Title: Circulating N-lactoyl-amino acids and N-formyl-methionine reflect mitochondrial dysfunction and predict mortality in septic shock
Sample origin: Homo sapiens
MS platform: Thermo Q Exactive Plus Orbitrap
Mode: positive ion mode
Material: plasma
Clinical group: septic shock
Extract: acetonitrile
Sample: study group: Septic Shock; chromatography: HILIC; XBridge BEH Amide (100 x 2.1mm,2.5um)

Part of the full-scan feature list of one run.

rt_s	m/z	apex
216	221.036	2.7e5
216	135.080	2.7e5
216	344.041	1.9e5
216	289.040	1.5e5
216	397.044	1.4e5
216	244.093	1.2e5
216	79.450	1.2e5
216	145.032	9.8e4
216	197.128	8.6e4
216	206.045	8.6e4
216	307.201	8.5e4
216	158.081	8.0e4
216	192.069	7.7e4
216	150.058	7.3e4
216	374.253	5.9e4
216	81.033	5.9e4
218	430.126	1.2e6
218	149.096	5.2e5
218	353.159	3.9e5
218	371.170	3.4e5
218	195.138	3.3e5
218	107.049	2.6e5
218	193.041	2.5e5
218	321.181	1.8e5
218	335.149	1.5e5
218	92.057	1.5e5
218	83.049	1.3e5
218	129.055	1.3e5
218	597.364	1.3e5
218	192.105	1.2e5
218	351.143	8.3e4
218	303.101	7.8e4
218	272.075	7.7e4
218	104.107	7.1e4
218	108.044	6.9e4
219	369.129	4.8e5
219	464.191	4.5e5
219	354.175	2.6e5
219	190.072	2.3e5
219	181.037	2.2e5
219	160.076	1.8e5
219	216.098	1.7e5
219	157.072	1.7e5
219	79.006	1.3e5
219	173.096	9.9e4
219	123.044	7.4e4
219	136.062	6.4e4
219	370.157	6.3e4
220	448.050	8.8e5
220	177.043	8.3e5
220	199.082	7.0e5
220	414.131	4.5e5
220	503.050	3.2e5
220	653.354	2.8e5
220	552.059	2.6e5
220	143.107	2.3e5
220	301.139	2.1e5
220	147.065	2.1e5
220	226.107	1.9e5
220	416.127	1.7e5
220	468.222	1.7e5
220	254.102	1.5e5
220	605.062	1.4e5
220	478.196	1.4e5
220	154.086	1.3e5
220	225.123	1.2e5
220	534.254	1.1e5
220	284.095	1.1e5
220	148.043	1.1e5
220	609.055	1.0e5
220	504.207	8.0e4
220	79.672	7.1e4
220	78.784	6.6e4
221	378.177	1.2e6
221	342.044	8.5e5
221	158.154	8.4e5
221	280.154	7.9e5
221	179.040	7.4e5
221	393.050	7.4e5
221	332.243	6.7e5
221	442.059	5.0e5
221	202.053	4.5e5
221	395.047	4.5e5
221	450.047	4.1e5
221	287.044	3.7e5
221	707.075	3.7e5
221	389.056	3.5e5
221	721.054	2.7e5
221	420.141	2.1e5
221	495.062	1.9e5
221	551.061	1.7e5
221	124.039	1.6e5
221	223.052	1.6e5
221	190.097	1.6e5
221	237.123	1.6e5
221	79.228	1.6e5
221	232.043	1.6e5
221	339.048	1.5e5
221	658.065	1.4e5
221	128.045	1.3e5
221	281.065	1.3e5
221	874.072	1.3e5
221	662.060	1.2e5
221	301.060	1.2e5
221	310.176	1.0e5
221	141.999	9.2e4
221	319.165	9.1e4
221	176.071	8.1e4
221	447.051	7.6e4
221	105.090	7.2e4
221	209.103	5.8e4
222	74.096	1.1e6
222	219.113	1.1e6
222	101.071	9.9e5
222	499.056	8.6e5
222	391.053	7.8e5
222	497.059	6.9e5
222	501.053	6.7e5
222	285.047	5.9e5
222	364.161	5.9e5
222	181.072	5.6e5
222	88.087	5.4e5
222	220.097	5.0e5
222	454.206	4.8e5
222	432.105	4.4e5
222	283.050	4.3e5
222	207.113	3.3e5
222	554.056	2.7e5
222	192.065	2.5e5
222	550.061	2.3e5
222	146.060	2.2e5
222	131.047	1.9e5
222	113.107	1.8e5
222	301.118	1.8e5
222	553.058	1.8e5
222	307.263	1.7e5
222	119.049	1.7e5
222	660.062	1.7e5
222	607.059	1.6e5
222	316.095	1.4e5
222	256.055	1.4e5
222	230.046	1.2e5
222	505.047	1.2e5
222	202.086	1.2e5
222	603.065	1.1e5
222	319.128	1.1e5
222	272.185	1.0e5
222	452.044	1.0e5
222	539.238	9.5e4
222	873.075	9.0e4
222	872.074	8.2e4
222	256.015	8.0e4
222	153.066	7.5e4
222	341.044	7.4e4
222	121.101	7.0e4
223	105.034	1.0e6
223	418.126	8.8e5
223	240.102	7.9e5
223	456.332	5.5e5
223	182.081	4.5e5
223	224.091	3.9e5
223	139.063	2.9e5
223	194.066	2.4e5
223	332.134	2.3e5
223	249.076	1.9e5
223	175.112	1.8e5
223	127.050	1.6e5
223	126.022	1.5e5
223	165.055	1.5e5
223	185.117	1.3e5
223	84.081	1.2e5
223	341.086	1.1e5
223	153.055	1.1e5
223	198.043	1.0e5
223	387.113	9.6e4
223	109.065	5.9e4
225	468.153	1.1e6
225	170.117	9.1e5
225	236.095	4.5e5
225	157.061	4.0e5
225	183.065	3.4e5
225	172.097	3.4e5
225	188.128	3.3e5
225	144.065	2.8e5
225	167.107	2.8e5
225	167.081	2.8e5
225	164.037	2.5e5
225	251.102	2.4e5
225	500.285	2.3e5
225	204.087	2.2e5
225	142.123	2.2e5
225	155.056	2.0e5
225	126.012	1.9e5
225	139.075	1.9e5
225	186.076	1.8e5
225	200.092	1.8e5
225	370.063	1.8e5
225	160.097	1.7e5
225	141.018	1.6e5
225	217.107	1.5e5
